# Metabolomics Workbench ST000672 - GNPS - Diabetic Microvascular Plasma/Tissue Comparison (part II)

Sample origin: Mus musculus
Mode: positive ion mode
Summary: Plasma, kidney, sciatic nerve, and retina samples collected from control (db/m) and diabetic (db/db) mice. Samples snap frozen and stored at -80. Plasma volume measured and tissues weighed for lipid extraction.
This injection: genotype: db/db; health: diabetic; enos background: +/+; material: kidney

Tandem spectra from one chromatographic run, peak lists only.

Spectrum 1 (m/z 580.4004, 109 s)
125.001:4,184.074:100,439.305:31,522.356:6

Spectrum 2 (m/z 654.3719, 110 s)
146.983:2,184.072:8,185.077:1,341.304:1,356.143:1,469.337:1,471.308:12,496.327:1,497.345:5,594.375:6,595.296:20,596.374:1,618.397:1,619.374:9,636.389:3,636.423:1,637.386:1,654.373:100

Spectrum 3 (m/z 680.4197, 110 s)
184.073:54,477.354:10,497.321:3,622.367:100,644.424:57,662.367:4,662.431:6

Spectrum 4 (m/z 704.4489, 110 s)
184.073:22,645.341:4,646.406:50,686.427:3,704.444:100

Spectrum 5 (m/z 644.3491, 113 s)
184.074:6,461.293:46,585.292:100

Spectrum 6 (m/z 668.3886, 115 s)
184.073:5,485.320:24,608.351:22,609.311:43,633.390:3,668.385:100

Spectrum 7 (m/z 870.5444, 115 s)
184.072:12,808.536:3,834.516:4,852.529:44,870.539:100

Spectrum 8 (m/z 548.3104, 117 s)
86.097:1,104.108:4,124.999:1,184.073:8,308.087:2,390.274:1,489.236:16,530.359:3,546.549:1,546.584:1,548.312:100

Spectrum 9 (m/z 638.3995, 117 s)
125.002:1,184.072:24,185.077:1,313.279:1,341.304:2,453.356:1,479.361:1,480.326:1,508.286:1,510.347:1,578.317:2,580.358:25,594.386:1,602.362:1,603.376:2,620.369:6,621.348:2,638.399:100

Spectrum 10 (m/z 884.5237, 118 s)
184.073:10,830.476:1,838.481:1,848.503:4,850.516:1,866.511:16,884.522:100

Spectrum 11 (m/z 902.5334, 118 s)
184.072:10,580.356:1,591.385:1,744.446:1,784.474:2,844.511:1,848.501:1,850.511:1,856.496:1,866.511:5,868.531:2,884.523:12,899.656:1,902.531:100

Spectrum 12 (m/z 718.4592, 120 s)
184.073:40,341.310:4,499.338:11,532.332:3,535.355:10,535.377:4,541.384:14,577.412:24,640.348:8,658.373:8,659.346:25,660.417:100,682.398:18,682.452:3,700.428:24,701.382:6

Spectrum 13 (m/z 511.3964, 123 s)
86.098:4,104.107:22,105.110:6,125.000:7,184.073:100,185.076:30,328.292:6,434.273:3,493.346:57,509.730:5

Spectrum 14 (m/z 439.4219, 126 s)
59.064:4,88.113:40,184.073:32,239.154:5,240.157:4,250.181:6,266.283:18,267.287:100,284.300:8,285.296:52,319.189:7,365.263:13,376.314:21,396.262:5,421.289:56,422.354:29,437.896:4,439.424:61

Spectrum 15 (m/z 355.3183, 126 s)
133.101:3,199.069:5,263.238:7,295.194:100,296.201:3,313.198:6,337.314:22,338.312:6,355.319:13

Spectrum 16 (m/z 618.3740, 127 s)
165.093:4,184.073:25,313.273:13,367.284:7,477.356:100,600.349:4

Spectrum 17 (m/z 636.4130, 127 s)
137.059:4,184.073:25,341.303:8,435.306:7,477.355:100,576.334:4,592.360:3,618.374:52

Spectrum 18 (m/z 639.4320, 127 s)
124.997:1,184.073:31,421.319:1,463.346:3,480.363:2,482.359:32,498.335:2,498.368:1,581.352:1,581.387:2,595.400:1,604.394:29,621.355:1,621.385:3,621.417:5,622.408:3,637.394:1,639.427:100

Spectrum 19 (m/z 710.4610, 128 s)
184.073:51,341.302:4,465.362:4,527.359:7,569.382:6,632.386:100,650.402:22,651.337:21,652.425:5,674.403:5,675.418:3,692.397:13,692.443:5

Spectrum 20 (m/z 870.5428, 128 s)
184.073:11,808.544:2,811.439:1,834.521:4,852.534:30,870.542:100

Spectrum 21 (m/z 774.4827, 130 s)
184.073:64,591.349:4,591.384:5,591.408:4,654.386:5,696.435:6,698.439:38,714.379:8,715.357:23,716.437:8,716.466:4,738.469:100,739.383:4,739.478:6,756.433:20,756.482:15,757.479:5,771.967:3

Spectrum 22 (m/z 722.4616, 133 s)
184.073:24,644.399:3,664.414:5,686.436:48,704.415:5,704.445:2,704.474:2,722.452:100

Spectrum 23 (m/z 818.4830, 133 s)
184.073:5,313.273:4,367.277:1,459.212:2,635.438:2,641.443:4,659.454:6,677.472:4,758.366:1,759.399:3,759.464:1,760.395:1,760.479:5,764.434:1,782.453:10,800.463:15,801.464:2,818.479:100

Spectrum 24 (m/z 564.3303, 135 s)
127.079:2,183.101:4,184.074:7,201.077:4,201.111:2,266.285:4,279.259:1,339.278:1,364.261:16,423.309:34,438.294:6,504.304:3,505.258:6,546.329:2,546.358:1,564.337:100

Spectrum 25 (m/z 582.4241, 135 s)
184.072:29,506.357:5,524.367:100

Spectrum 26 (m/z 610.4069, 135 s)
166.066:1,184.073:27,238.085:1,327.058:1,341.300:2,425.326:2,454.300:1,469.346:7,482.353:1,567.295:2,592.347:1,608.440:1,610.401:100

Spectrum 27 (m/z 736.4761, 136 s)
184.072:43,658.402:100,678.430:9,700.451:6,718.413:5,718.450:4

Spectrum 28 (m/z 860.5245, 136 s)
184.073:8,313.275:1,478.327:2,677.476:1,700.407:1,718.422:1,719.472:2,742.430:1,784.454:1,802.487:1,806.475:1,824.493:14,826.477:1,842.494:12,860.513:100

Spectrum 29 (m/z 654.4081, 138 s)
184.072:5,341.310:2,435.307:2,471.343:14,477.357:10,478.357:4,594.373:10,595.335:36,618.375:6,619.378:3,636.387:6,654.403:100

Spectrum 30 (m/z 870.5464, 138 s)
184.073:10,808.539:2,816.506:1,834.521:3,852.534:24,867.763:1,870.542:100
